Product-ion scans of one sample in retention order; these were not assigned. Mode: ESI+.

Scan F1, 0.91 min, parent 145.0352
84.9597 -> I=1197
97.0075 -> I=988
118.0648 -> I=2539
121.9662 -> I=917
122.0191 -> I=10000

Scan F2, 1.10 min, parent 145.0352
84.9598 -> I=1158
97.0077 -> I=709
121.9663 -> I=1324
122.0191 -> I=10000

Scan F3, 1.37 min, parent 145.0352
84.9596 -> I=851
97.0074 -> I=1028
121.9661 -> I=991
122.0191 -> I=10000

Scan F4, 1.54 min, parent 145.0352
84.9597 -> I=1014
97.0076 -> I=837
121.9659 -> I=1026
122.0191 -> I=10000

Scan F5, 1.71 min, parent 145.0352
84.9597 -> I=1410
97.0075 -> I=666
121.9662 -> I=1019
122.0191 -> I=10000

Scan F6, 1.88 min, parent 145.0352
84.9597 -> I=1093
97.0078 -> I=732
121.9661 -> I=1155
122.0191 -> I=10000

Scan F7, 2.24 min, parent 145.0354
84.9599 -> I=978
97.0077 -> I=818
121.9662 -> I=1565
122.0192 -> I=10000

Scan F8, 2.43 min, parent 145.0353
84.9598 -> I=901
97.0075 -> I=782
121.9660 -> I=1405
122.0191 -> I=10000

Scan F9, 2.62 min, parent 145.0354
84.9598 -> I=712
97.0077 -> I=912
121.9660 -> I=1841
122.0191 -> I=10000

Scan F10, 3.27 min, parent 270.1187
61.9902 -> I=485
62.9644 -> I=453
72.0812 -> I=730
86.9932 -> I=522
121.0273 -> I=557
126.0517 -> I=659
200.0408 -> I=5591
270.1180 -> I=10000

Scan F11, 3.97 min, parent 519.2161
62.9823 -> I=882
87.9770 -> I=6826
152.9648 -> I=1646
271.1024 -> I=6592
272.1075 -> I=724
293.0842 -> I=10000
294.0884 -> I=708
311.0947 -> I=9453
312.0988 -> I=691

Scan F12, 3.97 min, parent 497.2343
62.9240 -> I=578
92.0165 -> I=4023
110.0273 -> I=753
126.0216 -> I=800
166.0879 -> I=609
180.1908 -> I=598
271.1025 -> I=10000
369.3428 -> I=676
375.0885 -> I=4509
486.8984 -> I=696

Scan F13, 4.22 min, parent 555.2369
62.9821 -> I=2888
87.9770 -> I=816
102.9741 -> I=739
105.0033 -> I=10000
127.9691 -> I=2671
187.0180 -> I=2971
246.1070 -> I=513
286.0998 -> I=4702
289.1127 -> I=1919
311.0945 -> I=8687
329.1048 -> I=1840
339.3683 -> I=439

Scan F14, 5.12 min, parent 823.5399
52.0313 -> I=419
69.0551 -> I=424
80.9682 -> I=521
82.0854 -> I=486
154.0590 -> I=577
199.0887 -> I=522
292.0984 -> I=536
351.9304 -> I=673
413.2297 -> I=665
431.2473 -> I=7637
432.2487 -> I=1227
449.2574 -> I=10000
450.2625 -> I=2258

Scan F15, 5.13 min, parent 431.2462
57.0857 -> I=351
110.8516 -> I=374
226.2358 -> I=451
266.8762 -> I=428
413.2320 -> I=3101
431.2424 -> I=10000

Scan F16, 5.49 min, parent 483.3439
55.0257 -> I=212
64.9930 -> I=224
71.9949 -> I=252
101.9823 -> I=231
181.1021 -> I=262
216.2487 -> I=282
294.1404 -> I=284
312.2896 -> I=1219
363.3607 -> I=352
483.3460 -> I=10000

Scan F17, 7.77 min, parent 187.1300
50.9668 -> I=927
80.1096 -> I=1044
88.0217 -> I=10000
112.0941 -> I=1021
122.9644 -> I=4915

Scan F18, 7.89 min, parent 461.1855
71.0917 -> I=479
80.9481 -> I=1050
90.9767 -> I=3745
99.1163 -> I=488
325.2112 -> I=10000

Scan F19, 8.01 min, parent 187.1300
65.0273 -> I=1065
83.0857 -> I=1745
88.0217 -> I=10000
94.9241 -> I=1042
97.1182 -> I=1297
106.0300 -> I=1177
122.9646 -> I=6599

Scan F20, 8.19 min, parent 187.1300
83.0853 -> I=957
88.0217 -> I=10000
122.9646 -> I=4203

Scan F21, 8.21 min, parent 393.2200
254.8860 -> I=506
307.1339 -> I=1779
309.1516 -> I=3369
311.1661 -> I=2323
327.1611 -> I=1738
329.1772 -> I=10000
330.1803 -> I=928
347.1880 -> I=3337
348.1941 -> I=523

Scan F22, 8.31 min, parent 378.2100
56.0333 -> I=417
146.9945 -> I=464
184.8895 -> I=510
333.1516 -> I=737
335.1659 -> I=4272
337.1823 -> I=10000
338.1868 -> I=1000
355.1932 -> I=6436
356.1967 -> I=734

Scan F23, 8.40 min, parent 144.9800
62.9294 -> I=1991
103.9555 -> I=1411
121.9661 -> I=10000

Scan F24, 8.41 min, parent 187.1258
76.9918 -> I=382
83.0856 -> I=468
88.0217 -> I=4412
122.9646 -> I=1975
187.1228 -> I=10000

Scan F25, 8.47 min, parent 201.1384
64.9779 -> I=941
201.1383 -> I=10000

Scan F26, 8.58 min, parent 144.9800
62.9294 -> I=2140
103.9556 -> I=1416
121.9661 -> I=10000

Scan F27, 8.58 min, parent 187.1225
88.0217 -> I=1909
90.1059 -> I=162
122.9643 -> I=978
145.9799 -> I=299
170.2189 -> I=213
187.1228 -> I=10000

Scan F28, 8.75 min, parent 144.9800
62.9295 -> I=2008
103.9555 -> I=1337
121.9661 -> I=10000

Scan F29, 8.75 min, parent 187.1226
54.9221 -> I=185
71.9134 -> I=237
83.0858 -> I=376
88.0217 -> I=2062
105.0791 -> I=280
122.9651 -> I=1072
123.9647 -> I=216
145.9801 -> I=297
187.1229 -> I=10000

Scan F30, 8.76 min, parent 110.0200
72.9374 -> I=648
77.9989 -> I=1075
87.0041 -> I=10000
88.0042 -> I=600
96.0093 -> I=1035

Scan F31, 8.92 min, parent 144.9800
62.9295 -> I=1956
103.9556 -> I=1444
121.9661 -> I=10000

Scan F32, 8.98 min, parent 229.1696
228.1754 -> I=1235
228.2328 -> I=2357
229.0684 -> I=717
229.1695 -> I=10000

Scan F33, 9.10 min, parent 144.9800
62.9294 -> I=1990
103.9556 -> I=1281
121.9661 -> I=10000

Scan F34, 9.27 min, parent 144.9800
62.9294 -> I=2115
103.9555 -> I=1230
121.9661 -> I=10000

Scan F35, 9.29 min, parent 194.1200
58.0656 -> I=1246
73.8913 -> I=476
130.9666 -> I=2886
135.0439 -> I=7236
148.9774 -> I=3806
194.1174 -> I=10000

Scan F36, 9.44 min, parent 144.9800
62.9295 -> I=1757
103.9555 -> I=1372
121.9661 -> I=10000

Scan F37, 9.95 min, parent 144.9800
62.9293 -> I=2192
103.9553 -> I=1570
121.9660 -> I=10000

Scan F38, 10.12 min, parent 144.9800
62.9294 -> I=1516
103.9557 -> I=1104
121.9660 -> I=10000
144.9821 -> I=479

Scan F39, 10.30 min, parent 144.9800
62.9294 -> I=1853
103.9555 -> I=1451
121.9660 -> I=10000

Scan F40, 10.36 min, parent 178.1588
60.0586 -> I=244
178.1589 -> I=10000

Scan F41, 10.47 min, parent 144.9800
62.9295 -> I=1729
103.9556 -> I=1345
121.9661 -> I=10000

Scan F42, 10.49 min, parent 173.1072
132.0807 -> I=378
173.1068 -> I=10000

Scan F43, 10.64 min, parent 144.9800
62.9295 -> I=1871
103.9556 -> I=1288
121.9661 -> I=10000

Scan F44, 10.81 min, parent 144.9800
62.9294 -> I=2197
103.9555 -> I=1328
121.9661 -> I=10000

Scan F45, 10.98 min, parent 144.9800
62.9294 -> I=1926
103.9555 -> I=1265
121.9661 -> I=10000

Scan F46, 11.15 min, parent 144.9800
62.9294 -> I=2020
103.9555 -> I=1257
121.9661 -> I=10000

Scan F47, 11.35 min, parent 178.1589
58.9564 -> I=416
178.1589 -> I=10000

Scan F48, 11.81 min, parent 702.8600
90.9766 -> I=6357
158.9640 -> I=6709
226.9514 -> I=10000
362.9268 -> I=1011

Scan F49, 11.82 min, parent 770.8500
90.9767 -> I=5195
158.9641 -> I=5566
226.9516 -> I=10000
362.9256 -> I=1554

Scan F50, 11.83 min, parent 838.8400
90.9765 -> I=5698
158.9640 -> I=5806
226.9514 -> I=10000
362.9275 -> I=2220
609.4841 -> I=420

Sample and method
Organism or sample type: Rattus
Acquired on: Q Exactive
Study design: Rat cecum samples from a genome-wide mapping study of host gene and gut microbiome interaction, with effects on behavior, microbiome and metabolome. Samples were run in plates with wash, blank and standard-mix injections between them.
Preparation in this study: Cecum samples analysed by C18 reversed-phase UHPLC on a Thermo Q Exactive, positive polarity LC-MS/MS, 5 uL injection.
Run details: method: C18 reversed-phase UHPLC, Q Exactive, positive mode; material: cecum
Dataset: SEED - Rat Cecum
MassIVE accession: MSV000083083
